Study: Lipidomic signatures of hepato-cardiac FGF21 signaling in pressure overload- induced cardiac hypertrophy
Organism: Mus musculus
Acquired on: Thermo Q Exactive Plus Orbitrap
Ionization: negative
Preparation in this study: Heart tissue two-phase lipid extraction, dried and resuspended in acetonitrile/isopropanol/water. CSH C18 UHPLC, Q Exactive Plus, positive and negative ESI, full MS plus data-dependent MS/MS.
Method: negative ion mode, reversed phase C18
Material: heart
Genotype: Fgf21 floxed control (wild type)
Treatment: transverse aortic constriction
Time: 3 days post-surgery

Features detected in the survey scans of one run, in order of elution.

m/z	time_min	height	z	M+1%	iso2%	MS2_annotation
159.9743	9.33	4.4e5	-	-	-
724.5294	9.35	1.3e6	-	-	-	C41H76NO7P [M-H]-
725.5322	9.38	5.6e5	-	-	-
854.5919	9.42	2.8e7	1	52	15	PC 38:4, C46H84NO8P [M+HCOO]-
891.4679	9.47	5.6e6	1	30	-
790.5401	9.51	2.9e8	1	51	14	C45H78NO8P [M-H]-
890.4649	9.51	9.9e6	-	-	-
888.4713	9.51	4.8e5	1	58	-
776.5613	9.52	3.0e5	1	48	-
893.4714	9.54	4.8e5	-	-	-
816.5554	9.58	4.6e6	1	48	13
200.8579	9.58	3.7e5	-	-	-
880.6080	9.61	7.5e6	1	55	16
938.4708	9.61	2.9e5	-	-	-
939.4695	9.62	9.7e5	1	51	18
690.5086	9.65	3.9e5	-	-	-
608.5266	9.69	4.8e5	1	39	-
788.5457	9.69	4.5e5	1	50	-
748.5293	9.71	1.8e6	1	58	17	C43H76NO7P [M-H]-
892.6084	9.74	3.4e5	-	-	-
724.5296	9.81	4.0e5	1	44	-
863.6011	9.82	8.8e5	1	33	8
862.5975	9.85	1.6e6	-	-	-	C48H84NO7P [M+HCOO]-
775.5502	9.85	1.4e6	1	46	13	PG 36:1, C42H81O10P [M-H]-
830.5932	9.86	4.4e7	1	49	14	PC 36:2, C44H84NO8P [M+HCOO]-
770.5723	9.86	3.0e5	-	-	-
979.5224	9.88	4.9e5	-	-	-
173.9250	9.89	3.2e5	-	-	-
716.5246	9.92	2.0e6	1	43	11	PE 34:1, C39H76NO8P [M-H]-
980.5240	9.93	2.9e5	-	-	-
856.6085	9.94	1.1e6	1	54	17	PC 38:3, C46H86NO8P [M+HCOO]-
174.9549	9.96	5.0e5	-	-	-
342.8557	9.98	3.7e5	-	-	-
736.5298	10.03	3.5e5	1	47	14
915.4694	10.10	1.2e6	1	52	18
789.6133	10.11	7.8e5	-	-	-	SM 37:1;O2, C42H85N2O6P [M+HCOO]-
892.6084	10.14	2.2e6	1	53	19	PC 41:6, C49H86NO8P [M+HCOO]-
790.6166	10.14	3.9e5	-	-	-
770.5514	10.17	3.1e5	-	-	-
864.4706	10.18	3.0e5	-	-	-
866.4652	10.19	5.9e6	1	58	18
766.5404	10.20	9.5e7	1	47	13
159.9743	10.20	3.6e5	-	-	-
762.5460	10.21	3.0e5	-	-	-
914.4712	10.24	3.5e5	-	-	-
220.8866	10.26	3.5e5	-	-	-
892.4815	10.27	3.1e5	1	55	31
584.5266	10.30	3.2e5	1	41	-
792.5563	10.32	9.6e6	1	51	12	PE 40:5, C45H80NO8P [M-H]-
941.4851	10.33	3.8e5	1	63	19
200.8580	10.39	3.4e6	-	-	-
174.9550	10.39	4.6e5	-	-	-
792.5762	10.39	4.1e5	1	41	10
198.8636	10.39	3.6e5	-	-	-
258.9009	10.41	1.2e6	-	-	-
201.8582	10.41	7.6e5	1	8	-
212.9101	10.41	2.9e5	-	-	-
215.8453	10.42	3.8e5	-	-	-
804.5564	10.46	1.0e6	1	50	17	PE 41:6, C46H80NO8P [M-H]-
864.6139	10.46	9.8e5	1	53	15
199.8503	10.47	3.5e5	-	-	-
342.8558	10.49	4.9e5	-	-	-
789.5857	10.50	5.1e5	1	27	-
186.1026	10.51	5.6e5	-	-	-
906.6247	10.51	4.7e5	1	64	22	C50H88NO8P [M+HCOO]-
818.5927	10.52	9.8e5	1	46	-
788.5823	10.53	1.1e6	-	-	-
891.4692	10.59	6.8e5	1	51	19
815.6295	10.59	4.2e5	1	56	18	SM 39:2;O2, C44H87N2O6P [M+HCOO]-
880.6083	10.60	2.9e6	1	51	15
742.5407	10.64	2.1e7	1	46	11
856.6081	10.66	1.8e6	-	-	-	PC 38:3, C46H86NO8P [M+HCOO]-
842.4651	10.66	1.3e6	1	54	18
750.5447	10.69	1.2e6	1	51	-
764.5823	10.69	6.4e5	1	48	-
159.9744	10.69	5.5e5	-	-	-
857.6116	10.71	1.1e6	-	-	-
768.5569	10.71	7.0e5	1	53	-	PE 38:3, C43H80NO8P [M-H]-
872.4764	10.73	4.0e5	1	52	-
774.5454	10.74	8.2e7	1	49	13
874.4703	10.74	8.5e6	1	60	19
581.5269	10.74	3.7e5	-	-	-
922.4761	10.76	3.9e5	-	-	-
780.5548	10.77	3.3e5	1	49	15
596.5264	10.78	1.7e6	1	39	8
710.5041	10.78	4.4e5	1	46	-
800.5608	10.80	1.7e6	1	52	15
923.4744	10.80	1.2e6	1	64	20
804.5564	10.91	7.2e6	1	51	13	PE 41:6, C46H80NO8P [M-H]-
258.9009	11.00	1.3e6	-	-	-
868.6088	11.01	8.8e5	1	51	15	PC 39:4, C47H86NO8P [M+HCOO]-
790.5980	11.04	8.3e5	1	51	14
198.8636	11.12	5.5e5	-	-	-
674.5140	11.12	3.5e5	1	39	9
259.9010	11.14	4.0e5	-	-	-
200.8580	11.15	5.3e6	-	-	-
258.9010	11.15	1.9e6	-	-	-
201.8581	11.15	1.3e6	-	-	-
202.8563	11.15	3.1e5	-	-	-
199.8502	11.18	5.2e5	1	23	-
401.8813	11.18	3.5e5	1	26	-
780.5559	11.25	3.9e5	1	52	-
215.8453	11.25	4.5e5	-	-	-
776.5615	11.27	3.3e6	1	51	13	C45H80NO7P [M-H]-
700.5297	11.41	1.9e6	1	42	10	C39H76NO7P [M-H]-
792.5565	11.42	1.3e7	1	49	12	PE 40:5, C45H80NO8P [M-H]-
941.4851	11.44	5.0e5	-	-	-
768.5560	11.46	2.4e6	1	47	12	PE 38:3, C43H80NO8P [M-H]-
258.9009	11.51	1.6e6	1	3	-
844.6083	11.51	9.9e5	-	-	-	PC 37:2, C45H86NO8P [M+HCOO]-
845.6117	11.54	4.7e5	-	-	-
750.5455	11.62	9.9e6	1	45	12	C43H78NO7P [M-H]-
899.4746	11.65	3.8e5	-	-	-
882.6242	11.66	7.8e5	1	55	18
803.6299	11.73	1.3e7	1	49	12
829.6450	11.73	4.4e5	1	49	-	SM 40:2;O2, C45H89N2O6P [M+HCOO]-
780.5559	11.76	2.4e6	1	49	13
925.4904	11.76	3.3e5	1	56	-
776.5613	11.77	6.7e6	1	47	12	C45H80NO7P [M-H]-
906.6244	11.77	1.0e6	1	52	-	PC 42:6, C50H88NO8P [M+HCOO]-
816.6135	11.84	3.2e5	-	-	-
806.5931	11.96	5.1e6	1	47	12
215.8453	11.99	4.1e5	-	-	-
818.5718	12.06	3.0e5	1	53	15
726.5456	12.18	5.3e6	1	46	11	C41H78NO7P [M-H]-
855.6605	12.19	2.0e6	1	51	16	SM 42:3;O2, C47H91N2O6P [M+HCOO]-
752.5607	12.19	6.2e5	1	43	12
835.6176	12.24	3.4e5	-	-	-
830.6489	12.26	1.6e6	-	-	-
756.5557	12.26	4.3e5	-	-	-
831.6521	12.29	4.7e5	-	-	-
981.5380	12.29	3.1e5	-	-	-
829.6455	12.30	3.2e6	-	-	-	SM 40:2;O2, C45H89N2O6P [M+HCOO]-
832.6088	12.32	1.3e7	1	51	-
788.5610	12.36	9.4e5	1	50	14	C46H80NO7P [M-H]-
778.5767	12.36	6.9e5	1	52	17
341.8579	12.36	3.4e5	-	-	-
342.8557	12.37	5.4e5	-	-	-
795.5751	12.45	8.0e5	-	-	-
258.9008	12.46	7.2e5	-	-	-
724.5199	12.46	4.8e5	1	56	-
794.5717	12.48	1.6e6	-	-	-	PE 40:4, C45H82NO8P [M-H]-
610.5420	12.48	9.8e5	1	39	9
818.5720	12.57	1.9e6	1	52	14	PE 42:6, C47H82NO8P [M-H]-
258.9009	12.71	1.6e6	-	-	-
718.5404	12.77	9.8e5	1	42	-	PE 34:0, C39H78NO8P [M-H]-
728.5613	12.79	6.6e5	-	-	-
199.8502	12.82	6.8e5	-	-	-
401.8813	12.82	4.1e5	1	26	-
258.9009	12.83	1.8e6	-	-	-
198.8636	12.83	5.7e5	-	-	-
200.8580	12.84	5.2e6	-	-	-
201.8581	12.84	1.2e6	-	-	-
259.9011	12.84	4.2e5	-	-	-
215.8453	12.91	5.6e5	-	-	-
287.9039	12.91	3.2e5	-	-	-
776.5613	12.95	1.1e6	1	46	11
636.5583	13.02	3.1e6	1	43	10
750.5351	13.02	1.1e6	1	57	15
653.5483	13.02	3.8e5	1	35	-
806.5720	13.03	7.5e5	1	52	13	PE 41:5, C46H82NO8P [M-H]-
752.5608	13.03	5.9e5	1	52	12
805.6457	13.03	4.3e5	1	53	15	SM 38:0;O2, C43H89N2O6P [M+HCOO]-
744.5566	13.06	1.2e7	1	46	12
893.4853	13.06	4.0e5	1	55	15
858.6243	13.07	2.4e6	1	52	14	PC 38:2, C46H88NO8P [M+HCOO]-
884.6402	13.07	3.7e5	1	57	18	PC 40:3, C48H90NO8P [M+HCOO]-
764.5609	13.10	5.0e5	1	51	-
1381.8578	13.10	3.1e5	1	63	34
794.5718	13.14	4.1e6	1	47	12
843.6606	13.14	1.5e6	1	55	17	SM 41:2;O2, C46H91N2O6P [M+HCOO]-
636.5580	13.14	9.4e5	1	34	-
820.5873	13.14	5.6e5	1	52	16	PE 42:5, C47H84NO8P [M-H]-
750.5344	13.14	3.1e5	1	59	-
790.5768	13.14	3.1e5	1	50	-
817.6455	13.16	1.5e7	1	51	13	SM 39:1;O2, C44H89N2O6P [M+HCOO]-
875.6870	13.16	8.9e5	1	54	17
966.5751	13.16	3.1e5	1	70	-
857.6766	13.16	2.9e5	1	53	-
770.5716	13.17	3.2e6	1	46	11
849.6710	13.17	4.0e5	1	46	12
820.6084	13.20	4.9e5	1	55	16	C43H86NO8P [M+HCOO]-
1185.7366	13.22	8.5e5	1	79	25
825.6053	13.22	4.6e5	1	66	-
723.5359	13.23	6.2e5	-	-	-
796.5883	13.23	4.3e5	1	54	-
740.5611	13.24	3.6e5	1	42	-
828.5923	13.25	3.2e6	1	51	15
846.6236	13.25	1.5e6	1	47	13	PC 37:1, C45H88NO8P [M+HCOO]-
778.5767	13.26	4.4e6	1	47	13	C45H81NO7P-
609.5580	13.26	2.6e6	1	37	9
902.5019	13.26	1.8e6	1	60	20
581.5269	13.26	8.1e5	-	-	-
802.5769	13.27	4.2e7	1	52	14
843.6605	13.27	4.7e6	1	53	14
951.5057	13.27	9.2e5	1	53	21
950.5072	13.27	3.6e5	-	-	-
724.5389	13.27	3.3e5	1	29	-
624.5580	13.31	2.5e6	1	44	9
738.5358	13.31	6.5e5	1	57	-
650.5737	13.31	5.3e5	-	-	-
792.6136	13.33	9.1e5	1	44	12
212.9101	13.35	3.8e5	-	-	-
656.5844	13.35	3.8e5	1	53	-	C39H78NO6-
200.8580	13.37	2.8e6	-	-	-
702.5455	13.37	2.5e6	1	42	10	C39H77NO7P-
258.9009	13.37	9.4e5	-	-	-
201.8581	13.37	6.9e5	-	-	-
198.8635	13.37	3.1e5	-	-	-
780.5924	13.39	1.1e6	1	52	15
758.5714	13.39	5.2e5	1	44	13	PE 37:1, C42H82NO8P [M-H]-
818.6292	13.39	4.9e5	1	46	17
820.5875	13.41	3.5e5	1	60	-
728.5613	13.42	4.2e6	1	44	10	C41H79NO7P-
650.5738	13.42	1.9e6	1	45	9
764.5510	13.42	7.1e5	1	51	-
846.6681	13.44	3.6e5	1	48	-
778.5766	13.46	6.5e6	1	50	-
971.6532	13.46	5.3e5	1	66	23
1006.6058	13.46	4.6e5	1	66	22
797.6435	13.46	3.3e5	1	74	-
857.6758	13.47	3.7e7	1	54	15	SM 42:2;O2, C47H93N2O6P [M+HCOO]-
804.5925	13.47	2.4e6	1	49	14	C47H84NO7P [M-H]-
847.6474	13.47	3.3e5	-	-	-
797.6574	13.47	3.2e5	1	37	-
771.6417	13.49	5.7e5	1	39	13
848.6499	13.49	4.8e5	1	35	15
831.6608	13.51	6.3e7	1	52	14
945.6374	13.51	6.0e5	1	64	24
821.6318	13.51	4.2e5	1	47	33
979.5913	13.51	3.7e5	-	-	-
899.6471	13.51	3.5e5	1	47	-
771.6270	13.52	8.1e5	1	55	-
980.5898	13.52	6.5e5	1	58	26
730.5764	13.53	7.8e5	1	53	11
834.6240	13.55	1.2e6	1	56	17
860.6392	13.56	4.3e6	1	52	14	C46H90NO8P [M+HCOO]-
754.5764	13.58	4.3e6	1	45	10
780.5921	13.58	1.6e6	1	50	14
806.6083	13.59	4.7e5	1	51	13
846.6025	13.61	6.6e5	1	46	12	PE 44:6, C49H86NO8P [M-H]-
638.5739	13.66	1.7e7	1	44	9
752.5510	13.66	2.8e6	1	54	15
655.5638	13.66	1.4e6	1	40	-
628.5448	13.66	6.1e5	1	44	23
159.9744	13.66	5.9e5	-	-	-
706.5611	13.66	3.9e5	1	42	-
746.5717	13.67	1.2e6	1	39	11
772.5872	13.69	5.4e6	1	44	11	PE 38:1, C43H84NO8P [M-H]-
200.8580	13.69	2.4e6	-	-	-
756.5921	13.69	1.1e6	1	44	-	C43H84NO7P [M-H]-
854.6737	13.69	9.9e5	1	58	-
258.9008	13.69	7.1e5	-	-	-
201.8581	13.69	5.3e5	-	-	-
804.5930	13.69	3.1e5	-	-	-	C47H83NO7P-
968.6511	13.71	4.7e5	-	-	-
828.6584	13.72	2.1e6	1	53	16
942.6355	13.72	1.0e6	1	65	24
798.6029	13.72	5.4e5	1	48	-	PE 40:2, C45H86NO8P [M-H]-
845.6478	13.72	3.0e5	-	-	-
690.6051	13.74	5.5e6	1	47	10
804.5821	13.74	1.6e6	1	53	18
707.5951	13.74	5.6e5	1	43	-
860.6972	13.74	4.6e5	1	30	-
886.6555	13.75	5.0e5	1	50	16
174.9550	13.75	5.0e5	-	-	-
848.6186	13.75	3.8e5	1	58	-
1383.8731	13.75	3.7e5	1	64	-
156.9798	13.75	3.1e5	-	-	-
664.5898	13.77	1.7e7	1	44	10
778.5667	13.77	3.5e6	1	52	16
681.5794	13.77	1.6e6	1	39	9
833.6770	13.77	1.1e6	1	53	16
654.5607	13.77	6.2e5	1	41	28
732.5768	13.77	4.0e5	1	45	-
822.6029	13.78	7.9e5	1	51	-	PE 42:4, C47H86NO8P [M-H]-
243.8991	13.78	3.0e5	-	-	-
871.6921	13.80	6.1e5	1	45	13	SM 43:2;O2, C48H95N2O6P [M+HCOO]-
845.6764	13.84	2.0e7	1	51	14
994.6065	13.84	4.4e5	1	66	23
959.6537	13.85	4.7e5	1	57	20
637.5896	13.87	4.6e5	1	39	-
798.6033	13.87	3.0e5	1	55	-
652.5896	13.88	5.8e5	1	37	10
830.6087	13.89	5.4e5	1	52	-
640.5893	13.89	3.7e5	1	40	-
806.6083	13.89	3.6e5	1	54	-
678.6049	13.97	5.0e5	1	56	-
652.5897	13.98	3.4e6	1	42	10
766.5668	13.98	7.2e5	1	57	18
669.5798	13.98	3.0e5	1	50	-
756.5921	14.01	9.6e5	1	53	13
730.5767	14.01	6.3e5	1	44	11
684.6156	14.01	3.4e5	1	48	-
258.9009	14.02	1.1e6	-	-	-
842.6738	14.02	7.6e5	1	53	13
956.6514	14.02	3.2e5	1	71	28
201.8581	14.03	7.8e5	-	-	-
198.8636	14.03	3.9e5	-	-	-
874.6999	14.03	3.3e5	1	51	-
243.8992	14.05	5.1e5	-	-	-
678.6053	14.07	6.9e6	1	46	11
200.8580	14.07	3.5e6	-	-	-
792.5826	14.07	1.6e6	1	63	16
695.5951	14.07	6.7e5	1	34	-
847.6906	14.08	2.9e5	1	51	-
758.6079	14.12	3.5e5	1	50	12
849.6635	14.13	3.4e5	1	49	-
859.6920	14.14	1.8e7	1	53	15
1008.6222	14.14	4.4e5	1	63	26
973.6695	14.15	4.6e5	1	59	24
749.5883	14.17	7.0e5	1	58	16
874.6338	14.18	4.3e5	1	54	-	PE 46:6, C51H90NO8P [M-H]-
692.6209	14.25	8.8e6	1	46	11
806.5983	14.25	2.3e6	1	55	18
709.6108	14.25	9.1e5	1	41	12
682.5916	14.25	3.6e5	-	-	-
159.9744	14.26	6.2e5	1	9	-
1007.7334	14.26	3.7e5	1	59	19
734.5923	14.27	4.1e5	1	44	-
666.6054	14.29	2.5e7	1	44	10
780.5825	14.29	4.1e6	1	57	17
683.5949	14.29	1.9e6	1	47	10
656.5763	14.29	9.8e5	1	53	27
856.6893	14.30	1.4e6	1	59	16
970.6666	14.30	4.6e5	1	69	25
800.6184	14.30	4.2e5	1	63	18	PE 40:1, C45H88NO8P [M-H]-
850.6343	14.34	6.2e5	1	53	13	PE 44:4, C49H90NO8P [M-H]-
914.6873	14.35	3.3e5	1	67	18	PC 42:2, C50H96NO8P [M+HCOO]-
692.6211	14.36	6.6e6	1	45	11
806.5984	14.36	1.5e6	1	59	17
709.6110	14.36	5.8e5	1	45	12
258.9009	14.41	1.1e6	-	-	-
199.8502	14.41	2.9e5	-	-	-
826.6349	14.43	4.0e5	1	57	14	PE 42:2, C47H90NO8P [M-H]-
873.7082	14.44	7.4e5	1	47	14
694.6370	14.46	3.0e5	1	52	-
668.6211	14.49	4.2e5	1	47	-
199.8503	14.49	3.5e5	-	-	-
712.6470	14.56	4.3e5	1	37	11
680.6210	14.57	2.2e7	1	46	10
794.5983	14.57	1.8e6	1	58	15
697.6107	14.57	1.0e6	1	40	-
1009.7492	14.57	1.0e6	1	60	23	C58H106O11P-
670.5923	14.57	5.7e5	1	51	-
200.8580	14.58	4.8e6	-	-	-
258.9009	14.58	1.7e6	-	-	-
201.8581	14.58	1.1e6	1	5	-
217.8776	14.58	5.9e5	-	-	-
198.8636	14.58	5.2e5	-	-	-
220.8868	14.58	4.1e5	-	-	-
243.9529	14.61	7.6e5	-	-	-
190.8583	14.61	7.5e5	-	-	-
212.9102	14.61	6.5e5	-	-	-
219.8322	14.61	5.6e5	-	-	-
199.8502	14.61	5.3e5	1	20	-
1028.7703	14.61	5.1e5	1	63	21
192.8554	14.61	4.7e5	-	-	-
668.6212	14.61	4.5e5	1	42	-
193.9258	14.61	4.4e5	-	-	-
163.8391	14.61	4.1e5	-	-	-
215.8453	14.61	4.1e5	-	-	-
259.9011	14.61	4.0e5	-	-	-
170.8321	14.61	3.7e5	-	-	-
341.8579	14.61	3.4e5	-	-	-
165.8361	14.61	3.3e5	-	-	-
277.8749	14.61	3.2e5	1	24	37
340.9408	14.61	2.9e5	1	15	-
401.8814	14.64	4.1e5	1	33	-
706.6366	14.64	3.0e5	-	-	-
244.8971	14.66	5.4e5	-	-	-
245.8947	14.69	3.9e5	-	-	-
243.8993	14.70	1.1e6	-	-	-
828.6501	14.83	6.2e5	1	48	18	PE 42:1, C47H92NO8P [M-H]-
694.6367	14.84	1.5e7	1	49	11
808.6140	14.84	3.1e6	1	56	16
711.6265	14.84	9.9e5	1	52	13
684.6075	14.84	6.0e5	1	48	24
1493.9498	14.86	5.4e5	1	88	44
771.4801	14.92	3.6e5	2	102	-
243.8993	14.98	3.5e5	-	-	-
190.8583	14.98	3.5e5	-	-	-
163.8391	15.00	2.9e5	-	-	-
165.8362	15.00	2.9e5	-	-	-
311.1692	15.01	3.5e5	1	18	-	C17H27O3S-
794.6229	15.01	3.3e5	1	56	19
1419.9352	15.01	3.0e5	1	93	44
696.6521	15.03	4.9e5	1	46	10	C43H86NO5-
220.8868	15.03	3.6e5	-	-	-
1445.9501	15.04	3.3e6	1	85	41
1469.9500	15.04	9.4e5	1	83	-
1495.9650	15.09	1.9e7	1	81	32
747.4800	15.09	3.7e6	2	91	-
708.6518	15.10	8.4e5	1	48	11
1471.9650	15.22	2.9e6	1	87	42
1395.9337	15.22	6.2e5	1	78	43
200.8580	15.22	6.2e5	-	-	-
1421.9502	15.24	3.3e6	1	91	39
1469.9457	15.27	3.2e5	1	110	-
1447.9647	15.28	9.4e7	1	92	43
